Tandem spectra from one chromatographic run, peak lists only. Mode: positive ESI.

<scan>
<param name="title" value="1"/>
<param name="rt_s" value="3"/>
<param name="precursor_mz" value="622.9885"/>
<peakList>
<ion mz="331.9536" intensity="12"/>
<ion mz="393.9694" intensity="23"/>
<ion mz="413.9760" intensity="12"/>
<ion mz="415.9724" intensity="16"/>
<ion mz="455.9872" intensity="20"/>
<ion mz="475.9930" intensity="19"/>
<ion mz="477.9869" intensity="41"/>
<ion mz="540.0054" intensity="100"/>
<ion mz="541.0085" intensity="12"/>
<ion mz="558.0163" intensity="33"/>
</peakList>
</scan>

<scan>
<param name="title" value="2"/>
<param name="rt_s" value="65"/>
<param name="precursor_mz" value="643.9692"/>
<peakList>
<ion mz="153.0210" intensity="30"/>
<ion mz="242.9212" intensity="28"/>
<ion mz="252.9877" intensity="27"/>
<ion mz="429.1194" intensity="31"/>
<ion mz="441.8144" intensity="31"/>
<ion mz="451.7753" intensity="33"/>
<ion mz="481.9131" intensity="27"/>
<ion mz="551.0629" intensity="100"/>
<ion mz="602.0217" intensity="89"/>
</peakList>
</scan>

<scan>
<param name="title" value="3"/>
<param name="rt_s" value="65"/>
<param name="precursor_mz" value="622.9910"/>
<peakList>
<ion mz="331.9510" intensity="9"/>
<ion mz="393.9684" intensity="24"/>
<ion mz="413.9731" intensity="14"/>
<ion mz="415.9692" intensity="12"/>
<ion mz="455.9860" intensity="15"/>
<ion mz="475.9908" intensity="20"/>
<ion mz="477.9858" intensity="39"/>
<ion mz="540.0031" intensity="100"/>
<ion mz="541.0046" intensity="12"/>
<ion mz="558.0161" intensity="28"/>
</peakList>
</scan>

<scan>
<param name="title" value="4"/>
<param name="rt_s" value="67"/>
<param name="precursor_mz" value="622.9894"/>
<peakList>
<ion mz="331.9526" intensity="12"/>
<ion mz="393.9712" intensity="19"/>
<ion mz="413.9752" intensity="14"/>
<ion mz="415.9714" intensity="15"/>
<ion mz="455.9876" intensity="16"/>
<ion mz="475.9953" intensity="21"/>
<ion mz="477.9888" intensity="29"/>
<ion mz="540.0046" intensity="100"/>
<ion mz="541.0068" intensity="10"/>
<ion mz="558.0159" intensity="31"/>
</peakList>
</scan>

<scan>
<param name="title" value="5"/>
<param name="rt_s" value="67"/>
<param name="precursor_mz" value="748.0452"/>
<peakList>
<ion mz="114.0934" intensity="5"/>
<ion mz="127.0718" intensity="100"/>
<ion mz="128.0689" intensity="11"/>
<ion mz="503.6968" intensity="7"/>
<ion mz="554.2485" intensity="7"/>
<ion mz="561.0062" intensity="5"/>
<ion mz="574.6765" intensity="5"/>
<ion mz="622.0287" intensity="31"/>
<ion mz="623.0399" intensity="7"/>
<ion mz="711.9757" intensity="6"/>
</peakList>
</scan>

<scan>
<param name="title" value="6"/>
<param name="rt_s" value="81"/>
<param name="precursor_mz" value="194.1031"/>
<peakList>
<ion mz="100.9307" intensity="2"/>
<ion mz="107.0494" intensity="49"/>
<ion mz="108.0536" intensity="3"/>
<ion mz="135.0437" intensity="100"/>
<ion mz="136.0477" intensity="13"/>
<ion mz="137.0488" intensity="3"/>
</peakList>
</scan>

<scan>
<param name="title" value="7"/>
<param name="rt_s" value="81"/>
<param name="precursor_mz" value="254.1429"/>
<peakList>
<ion mz="98.0590" intensity="7"/>
<ion mz="125.0712" intensity="23"/>
<ion mz="167.1168" intensity="40"/>
<ion mz="168.1235" intensity="10"/>
<ion mz="169.1344" intensity="7"/>
<ion mz="194.1291" intensity="10"/>
<ion mz="195.1131" intensity="100"/>
<ion mz="197.1285" intensity="14"/>
<ion mz="202.9659" intensity="9"/>
<ion mz="210.1138" intensity="8"/>
</peakList>
</scan>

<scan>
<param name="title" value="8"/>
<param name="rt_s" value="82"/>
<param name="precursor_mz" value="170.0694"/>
<peakList>
<ion mz="96.0814" intensity="4"/>
<ion mz="106.0643" intensity="5"/>
<ion mz="124.0758" intensity="13"/>
<ion mz="125.0788" intensity="4"/>
<ion mz="134.0590" intensity="100"/>
<ion mz="135.0680" intensity="12"/>
<ion mz="150.9548" intensity="10"/>
<ion mz="152.0697" intensity="14"/>
<ion mz="154.9410" intensity="5"/>
<ion mz="154.9903" intensity="4"/>
</peakList>
</scan>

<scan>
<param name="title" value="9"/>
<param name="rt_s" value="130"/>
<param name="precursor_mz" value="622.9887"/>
<peakList>
<ion mz="331.9541" intensity="12"/>
<ion mz="393.9713" intensity="20"/>
<ion mz="413.9763" intensity="13"/>
<ion mz="415.9708" intensity="12"/>
<ion mz="455.9884" intensity="22"/>
<ion mz="475.9935" intensity="25"/>
<ion mz="477.9875" intensity="39"/>
<ion mz="540.0054" intensity="100"/>
<ion mz="541.0081" intensity="12"/>
<ion mz="558.0176" intensity="32"/>
</peakList>
</scan>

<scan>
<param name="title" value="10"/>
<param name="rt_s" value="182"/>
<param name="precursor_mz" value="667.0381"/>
<peakList>
<ion mz="418.9812" intensity="2"/>
<ion mz="540.0042" intensity="10"/>
<ion mz="585.9158" intensity="3"/>
<ion mz="622.0308" intensity="100"/>
<ion mz="623.0306" intensity="17"/>
<ion mz="624.0413" intensity="2"/>
</peakList>
</scan>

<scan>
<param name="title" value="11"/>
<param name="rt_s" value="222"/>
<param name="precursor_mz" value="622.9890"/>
<peakList>
<ion mz="331.9536" intensity="9"/>
<ion mz="393.9701" intensity="19"/>
<ion mz="413.9772" intensity="13"/>
<ion mz="415.9744" intensity="11"/>
<ion mz="455.9873" intensity="17"/>
<ion mz="475.9932" intensity="20"/>
<ion mz="477.9893" intensity="38"/>
<ion mz="540.0052" intensity="100"/>
<ion mz="541.0070" intensity="10"/>
<ion mz="558.0164" intensity="30"/>
</peakList>
</scan>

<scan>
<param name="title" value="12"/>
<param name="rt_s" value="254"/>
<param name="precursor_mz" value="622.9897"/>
<peakList>
<ion mz="351.9596" intensity="10"/>
<ion mz="393.9721" intensity="20"/>
<ion mz="413.9746" intensity="16"/>
<ion mz="415.9735" intensity="16"/>
<ion mz="455.9899" intensity="19"/>
<ion mz="475.9931" intensity="24"/>
<ion mz="477.9886" intensity="38"/>
<ion mz="540.0064" intensity="100"/>
<ion mz="541.0073" intensity="13"/>
<ion mz="558.0168" intensity="37"/>
</peakList>
</scan>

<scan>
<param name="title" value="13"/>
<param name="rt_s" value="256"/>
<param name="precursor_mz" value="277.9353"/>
<peakList>
<ion mz="193.8650" intensity="7"/>
<ion mz="208.8996" intensity="18"/>
<ion mz="226.9103" intensity="8"/>
<ion mz="235.0473" intensity="6"/>
<ion mz="242.9188" intensity="6"/>
<ion mz="244.9296" intensity="20"/>
<ion mz="260.9658" intensity="7"/>
<ion mz="262.9300" intensity="100"/>
<ion mz="263.9301" intensity="8"/>
<ion mz="267.9542" intensity="6"/>
</peakList>
</scan>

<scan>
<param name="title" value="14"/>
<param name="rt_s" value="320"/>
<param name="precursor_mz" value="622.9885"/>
<peakList>
<ion mz="331.9521" intensity="13"/>
<ion mz="393.9701" intensity="20"/>
<ion mz="413.9764" intensity="12"/>
<ion mz="415.9720" intensity="10"/>
<ion mz="455.9864" intensity="21"/>
<ion mz="475.9925" intensity="20"/>
<ion mz="477.9883" intensity="40"/>
<ion mz="540.0057" intensity="100"/>
<ion mz="541.0077" intensity="11"/>
<ion mz="558.0160" intensity="32"/>
</peakList>
</scan>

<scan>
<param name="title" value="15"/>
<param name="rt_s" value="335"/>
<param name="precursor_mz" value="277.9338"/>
<peakList>
<ion mz="215.0011" intensity="8"/>
<ion mz="226.9090" intensity="15"/>
<ion mz="235.1685" intensity="7"/>
<ion mz="244.9232" intensity="44"/>
<ion mz="245.9185" intensity="9"/>
<ion mz="260.9406" intensity="14"/>
<ion mz="262.9352" intensity="100"/>
<ion mz="264.9651" intensity="8"/>
<ion mz="265.9275" intensity="8"/>
<ion mz="275.8984" intensity="7"/>
</peakList>
</scan>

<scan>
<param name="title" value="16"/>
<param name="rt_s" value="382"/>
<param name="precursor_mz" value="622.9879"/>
<peakList>
<ion mz="331.9540" intensity="9"/>
<ion mz="393.9697" intensity="18"/>
<ion mz="413.9778" intensity="12"/>
<ion mz="415.9735" intensity="10"/>
<ion mz="455.9869" intensity="16"/>
<ion mz="475.9936" intensity="17"/>
<ion mz="477.9883" intensity="34"/>
<ion mz="540.0063" intensity="100"/>
<ion mz="541.0078" intensity="12"/>
<ion mz="558.0172" intensity="28"/>
</peakList>
</scan>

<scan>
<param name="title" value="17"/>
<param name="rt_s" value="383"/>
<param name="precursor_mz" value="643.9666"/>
<peakList>
<ion mz="329.0380" intensity="39"/>
<ion mz="436.3705" intensity="39"/>
<ion mz="480.8975" intensity="34"/>
<ion mz="499.7152" intensity="38"/>
<ion mz="505.9770" intensity="38"/>
<ion mz="508.2837" intensity="38"/>
<ion mz="545.8306" intensity="37"/>
<ion mz="590.8353" intensity="42"/>
<ion mz="602.0162" intensity="100"/>
<ion mz="635.9635" intensity="35"/>
</peakList>
</scan>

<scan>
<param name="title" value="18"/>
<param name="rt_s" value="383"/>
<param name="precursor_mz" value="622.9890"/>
<peakList>
<ion mz="331.9521" intensity="13"/>
<ion mz="393.9695" intensity="20"/>
<ion mz="413.9773" intensity="14"/>
<ion mz="415.9729" intensity="11"/>
<ion mz="455.9863" intensity="15"/>
<ion mz="475.9932" intensity="23"/>
<ion mz="477.9886" intensity="33"/>
<ion mz="540.0055" intensity="100"/>
<ion mz="541.0113" intensity="8"/>
<ion mz="558.0151" intensity="28"/>
</peakList>
</scan>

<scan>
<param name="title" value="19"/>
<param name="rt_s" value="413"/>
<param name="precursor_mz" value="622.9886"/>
<peakList>
<ion mz="331.9527" intensity="11"/>
<ion mz="393.9713" intensity="23"/>
<ion mz="413.9754" intensity="15"/>
<ion mz="415.9719" intensity="15"/>
<ion mz="455.9872" intensity="22"/>
<ion mz="475.9912" intensity="23"/>
<ion mz="477.9880" intensity="39"/>
<ion mz="540.0069" intensity="100"/>
<ion mz="541.0077" intensity="12"/>
<ion mz="558.0153" intensity="31"/>
</peakList>
</scan>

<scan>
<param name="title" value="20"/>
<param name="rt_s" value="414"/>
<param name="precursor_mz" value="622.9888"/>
<peakList>
<ion mz="331.9535" intensity="11"/>
<ion mz="393.9685" intensity="21"/>
<ion mz="413.9748" intensity="11"/>
<ion mz="415.9719" intensity="14"/>
<ion mz="455.9863" intensity="13"/>
<ion mz="475.9920" intensity="15"/>
<ion mz="477.9873" intensity="33"/>
<ion mz="540.0048" intensity="100"/>
<ion mz="541.0102" intensity="10"/>
<ion mz="558.0167" intensity="27"/>
</peakList>
</scan>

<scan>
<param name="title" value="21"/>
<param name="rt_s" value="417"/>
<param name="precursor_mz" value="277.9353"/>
<peakList>
<ion mz="192.0920" intensity="10"/>
<ion mz="208.8989" intensity="17"/>
<ion mz="208.9411" intensity="7"/>
<ion mz="226.9063" intensity="13"/>
<ion mz="231.0907" intensity="10"/>
<ion mz="244.9257" intensity="37"/>
<ion mz="249.9087" intensity="8"/>
<ion mz="262.9312" intensity="100"/>
<ion mz="263.9301" intensity="15"/>
<ion mz="264.9095" intensity="15"/>
</peakList>
</scan>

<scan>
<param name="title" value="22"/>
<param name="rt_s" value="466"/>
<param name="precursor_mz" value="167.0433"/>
<peakList>
<ion mz="104.9856" intensity="5"/>
<ion mz="126.0689" intensity="7"/>
<ion mz="133.0127" intensity="28"/>
<ion mz="149.0470" intensity="6"/>
<ion mz="150.9666" intensity="7"/>
<ion mz="151.0230" intensity="100"/>
<ion mz="151.1046" intensity="5"/>
<ion mz="152.0225" intensity="17"/>
</peakList>
</scan>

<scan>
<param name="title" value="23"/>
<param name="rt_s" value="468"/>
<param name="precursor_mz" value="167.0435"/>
<peakList>
<ion mz="105.0751" intensity="8"/>
<ion mz="116.0019" intensity="6"/>
<ion mz="120.0824" intensity="6"/>
<ion mz="133.0127" intensity="15"/>
<ion mz="149.0440" intensity="8"/>
<ion mz="151.0237" intensity="100"/>
<ion mz="152.0233" intensity="8"/>
<ion mz="153.0196" intensity="8"/>
<ion mz="158.0049" intensity="6"/>
<ion mz="165.1042" intensity="6"/>
</peakList>
</scan>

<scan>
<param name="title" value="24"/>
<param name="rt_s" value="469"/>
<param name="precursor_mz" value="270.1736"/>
<peakList>
<ion mz="98.0596" intensity="13"/>
<ion mz="138.1268" intensity="10"/>
<ion mz="141.1003" intensity="12"/>
<ion mz="183.1472" intensity="34"/>
<ion mz="211.1429" intensity="100"/>
<ion mz="212.1481" intensity="19"/>
<ion mz="225.1717" intensity="10"/>
<ion mz="226.1470" intensity="15"/>
<ion mz="238.9692" intensity="13"/>
<ion mz="256.9804" intensity="18"/>
</peakList>
</scan>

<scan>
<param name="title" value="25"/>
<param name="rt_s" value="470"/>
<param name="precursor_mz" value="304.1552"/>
<peakList>
<ion mz="98.0616" intensity="11"/>
<ion mz="120.0814" intensity="14"/>
<ion mz="131.0706" intensity="9"/>
<ion mz="172.1136" intensity="15"/>
<ion mz="175.0847" intensity="19"/>
<ion mz="200.1049" intensity="19"/>
<ion mz="217.1338" intensity="46"/>
<ion mz="245.1277" intensity="100"/>
<ion mz="246.1283" intensity="15"/>
<ion mz="260.9762" intensity="10"/>
</peakList>
</scan>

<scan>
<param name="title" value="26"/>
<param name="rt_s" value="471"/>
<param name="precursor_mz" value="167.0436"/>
<peakList>
<ion mz="115.0043" intensity="11"/>
<ion mz="122.0242" intensity="8"/>
<ion mz="131.0350" intensity="12"/>
<ion mz="133.0138" intensity="43"/>
<ion mz="134.0087" intensity="12"/>
<ion mz="139.1231" intensity="7"/>
<ion mz="140.0331" intensity="8"/>
<ion mz="151.0236" intensity="100"/>
<ion mz="152.9997" intensity="10"/>
<ion mz="153.0216" intensity="11"/>
</peakList>
</scan>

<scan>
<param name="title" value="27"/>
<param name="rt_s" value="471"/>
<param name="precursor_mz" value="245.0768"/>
<peakList>
<ion mz="99.0652" intensity="5"/>
<ion mz="125.0710" intensity="19"/>
<ion mz="126.0721" intensity="4"/>
<ion mz="181.0973" intensity="100"/>
<ion mz="182.1008" intensity="5"/>
<ion mz="194.1347" intensity="4"/>
<ion mz="209.0248" intensity="5"/>
<ion mz="211.0092" intensity="4"/>
<ion mz="227.0350" intensity="10"/>
<ion mz="228.0301" intensity="3"/>
</peakList>
</scan>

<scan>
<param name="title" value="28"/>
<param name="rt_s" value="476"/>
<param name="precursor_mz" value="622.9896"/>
<peakList>
<ion mz="331.9545" intensity="13"/>
<ion mz="393.9720" intensity="21"/>
<ion mz="413.9760" intensity="18"/>
<ion mz="415.9725" intensity="15"/>
<ion mz="455.9870" intensity="18"/>
<ion mz="475.9927" intensity="24"/>
<ion mz="477.9891" intensity="40"/>
<ion mz="540.0059" intensity="100"/>
<ion mz="541.0107" intensity="11"/>
<ion mz="558.0168" intensity="36"/>
</peakList>
</scan>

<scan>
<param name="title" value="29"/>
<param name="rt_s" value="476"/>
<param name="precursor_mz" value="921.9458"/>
<peakList>
<ion mz="317.9710" intensity="75"/>
<ion mz="455.4960" intensity="74"/>
<ion mz="552.9952" intensity="91"/>
<ion mz="578.8026" intensity="85"/>
<ion mz="596.8538" intensity="76"/>
<ion mz="640.9174" intensity="79"/>
<ion mz="715.8197" intensity="93"/>
<ion mz="789.7161" intensity="100"/>
<ion mz="789.9974" intensity="70"/>
<ion mz="876.3482" intensity="78"/>
</peakList>
</scan>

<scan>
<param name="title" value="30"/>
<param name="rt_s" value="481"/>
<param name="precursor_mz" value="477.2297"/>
<peakList>
<ion mz="181.1188" intensity="8"/>
<ion mz="191.1040" intensity="8"/>
<ion mz="209.1091" intensity="6"/>
<ion mz="219.1041" intensity="6"/>
<ion mz="294.1685" intensity="42"/>
<ion mz="418.1890" intensity="11"/>
<ion mz="431.9503" intensity="7"/>
<ion mz="432.2021" intensity="100"/>
<ion mz="433.2031" intensity="23"/>
<ion mz="434.2105" intensity="12"/>
</peakList>
</scan>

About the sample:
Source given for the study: Colostethus panamansis
Instrument: maXis
Extract: ethyl acetate
Medium: R2A broth
Setting: dorsal skin
Data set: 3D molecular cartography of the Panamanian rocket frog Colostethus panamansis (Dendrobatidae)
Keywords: Colostethus panamansis, 3D molecular cartography, skin-associated bacteria
MassIVE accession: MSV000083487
